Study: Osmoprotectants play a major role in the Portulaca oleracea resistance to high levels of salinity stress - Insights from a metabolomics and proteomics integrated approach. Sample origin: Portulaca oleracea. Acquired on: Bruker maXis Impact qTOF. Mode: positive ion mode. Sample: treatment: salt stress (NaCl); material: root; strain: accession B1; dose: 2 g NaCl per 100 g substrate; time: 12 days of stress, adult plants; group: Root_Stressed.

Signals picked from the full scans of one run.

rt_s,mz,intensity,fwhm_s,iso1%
963,510.3,2.2e3,8,-
963,393.3,1.8e3,4,-
964,371.2,2.0e3,2,-
964,283.2,1.3e3,3,-
964,471.3,1.2e3,2,-
964,663.5,2.4e3,13,-
964,515.4,1.8e3,4,-
965,507.9,2.7e3,10,-
965,584.5,1.1e3,2,-
965,394.4,2.5e3,24,-
965,619.4,2.3e3,10,-
966,323.1,1.6e3,5,-
966,435.3,1.2e3,3,-
966,147.0,1.2e3,2,-
966,427.2,1.9e3,3,-
966,696.5,1.7e3,5,-
966,81.0,1.4e3,4,-
966,150.1,2.1e3,27,-
967,783.5,1.3e3,3,-
967,532.4,1.6e3,8,-
968,523.6,1.2e3,3,-
968,590.4,1.5e3,2,-
968,545.4,1.5e3,4,-
968,401.2,1.2e3,5,-
968,96.0,2.6e3,16,-
968,385.3,2.1e3,6,-
968,98.5,1.7e3,8,-
968,371.2,1.6e3,4,-
968,339.3,1.5e3,12,-
969,488.4,2.2e3,7,-
969,363.3,1.4e3,8,-
969,582.4,1.7e3,5,-
970,415.3,2.4e3,22,-
970,144.0,2.1e3,47,-
970,469.3,1.9e3,4,-
970,551.6,1.5e3,19,-
970,485.9,1.5e3,3,-
970,147.0,1.5e3,3,-
970,725.0,2.5e3,57,-
970,754.0,1.9e3,8,-
970,393.3,1.6e3,1,-
970,568.5,1.7e3,4,-
970,162.0,1.4e3,10,-
971,635.4,1.8e3,7,-
971,100.1,1.6e3,1,-
971,398.3,1.3e3,4,-
972,257.3,1.9e3,5,-
972,385.3,2.3e3,3,-
972,239.1,2.1e3,18,-
973,501.4,1.5e3,11,-
973,245.1,1.4e3,3,-
974,393.3,2.0e3,4,-
974,594.9,1.4e3,7,-
974,635.4,1.1e3,2,-
974,619.4,1.9e3,2,-
975,494.6,2.1e3,39,-
975,485.4,1.6e3,3,-
975,429.3,1.1e3,2,-
975,441.3,2.3e3,5,-
976,527.4,1.6e3,5,-
976,488.4,1.6e3,7,-
976,371.3,2.0e3,10,-
976,162.0,1.6e3,9,-
977,408.3,1.9e3,2,-
977,385.2,1.8e3,8,-
978,483.4,1.3e3,4,-
978,98.5,1.7e3,6,-
978,385.3,1.7e3,2,-
979,250.2,2.0e3,65,-
979,100.1,1.7e3,10,-
979,378.3,1.6e3,2,-
979,754.5,1.7e3,12,-
979,347.3,1.5e3,2,-
979,245.1,1.5e3,4,-
979,319.3,1.2e3,2,-
981,393.3,2.4e3,5,-
981,457.3,2.2e3,15,-
981,304.3,1.5e3,6,-
982,194.1,2.7e3,9,-
982,160.0,1.7e3,9,-
983,375.3,2.4e3,21,-
983,694.0,1.9e3,21,-
984,752.0,1.1e3,3,-
984,401.2,1.3e3,2,-
985,391.3,1.5e3,6,-
985,610.2,1.4e3,3,-
986,91.0,1.8e3,27,-
986,722.5,2.2e3,45,-
986,162.0,1.7e3,12,-
986,333.3,1.4e3,4,-
987,752.0,1.3e3,3,-
987,751.5,2.3e3,23,-
987,353.3,2.0e3,12,-
987,339.3,1.6e3,12,-
988,696.5,2.6e3,39,-
988,414.3,1.8e3,6,-
988,693.5,2.3e3,48,-
988,301.1,1.4e3,6,-
989,429.2,2.6e3,8,-
989,279.2,1.7e3,7,-
989,194.1,1.5e3,11,-
989,401.2,1.3e3,5,-
990,289.1,1.2e3,2,-
991,333.3,1.2e3,3,-
991,327.2,1.1e3,2,-
991,723.0,1.9e3,17,-
992,457.3,1.9e3,3,-
992,383.3,1.6e3,5,-
992,150.1,1.3e3,2,-
993,575.1,1.6e3,2,-
993,640.5,1.2e3,2,-
994,147.1,1.8e3,5,-
994,270.3,1.9e3,7,-
994,540.4,1.4e3,7,-
995,395.3,1.7e3,8,-
995,410.3,2.1e3,10,-
995,391.3,1.4e3,6,-
995,610.2,1.3e3,11,-
995,195.1,2.1e3,27,-
996,259.2,2.8e3,9,-
996,241.2,2.4e3,9,-
996,150.1,1.5e3,3,-
996,501.4,1.5e3,7,-
996,325.3,1.4e3,2,-
997,372.3,1.7e3,2,-
997,754.0,2.3e3,51,-
997,239.1,1.3e3,9,-
997,496.3,1.6e3,13,-
998,338.3,1.7e3,7,-
998,385.3,1.6e3,4,-
998,531.4,1.3e3,5,-
998,429.3,1.5e3,4,-
1000,324.2,2.3e3,10,-
1000,694.0,1.9e3,12,-
1000,325.3,1.6e3,2,-
1001,98.0,1.6e3,2,-
1001,211.0,2.2e3,6,-
1001,458.3,1.4e3,3,-
1002,473.2,2.3e3,8,-
1002,113.1,1.8e3,3,-
1002,193.0,1.9e3,8,-
1002,150.1,1.6e3,3,-
1002,245.1,1.3e3,4,-
1002,511.2,1.1e3,3,-
1003,640.5,2.0e3,12,-
1003,377.3,1.3e3,4,-
1003,570.5,1.2e3,3,-
1004,99.5,1.9e3,16,-
1004,501.4,1.3e3,5,-
1004,385.3,1.3e3,5,-
1004,106.0,1.2e3,3,-
1005,96.0,1.1e3,3,-
1005,611.4,1.6e3,5,-
1005,338.3,1.3e3,5,-
1005,751.5,1.6e3,6,-
1005,610.0,1.5e3,3,-
1006,494.6,1.6e3,13,-
1006,752.0,1.6e3,4,-
1006,725.5,1.4e3,2,-
1007,194.1,1.5e3,3,-
1007,160.0,1.4e3,10,-
1007,391.3,1.5e3,3,-
1007,513.4,1.3e3,6,-
1007,469.4,1.1e3,3,-
1008,349.2,2.3e3,92,-
1008,98.5,1.3e3,3,-
1009,610.1,1.5e3,5,-
1009,457.3,2.3e3,1,-
1009,611.4,2.0e3,5,-
1010,96.0,1.6e3,6,-
1010,149.0,1.8e3,9,-
1010,162.0,1.4e3,6,-
1010,596.5,1.5e3,7,-
1010,403.1,1.4e3,3,-
1011,224.1,1.2e3,3,-
1011,609.4,2.7e3,21,-
1011,606.9,2.0e3,21,-
1011,751.5,1.4e3,5,-
1012,91.0,2.1e3,11,-
1012,552.5,1.8e3,5,-
1012,150.1,1.5e3,5,-
1012,725.5,1.2e3,1,-
1013,469.3,2.0e3,13,-
1013,557.4,1.7e3,6,-
1013,539.3,1.5e3,5,-
1013,372.2,1.4e3,4,-
1014,383.2,1.2e3,4,-
1014,88.0,1.9e3,6,-
1014,482.4,1.5e3,2,-
1014,301.1,1.7e3,10,-
1015,665.0,2.1e3,15,-
1015,545.4,1.2e3,2,-
1015,158.2,1.3e3,5,-
1016,513.4,2.3e3,12,-
1016,469.4,1.6e3,9,-
1016,144.0,1.5e3,10,-
1016,452.4,1.4e3,4,-
1016,250.2,2.2e3,28,-
1016,540.4,2.1e3,8,-
1016,496.4,2.0e3,8,-
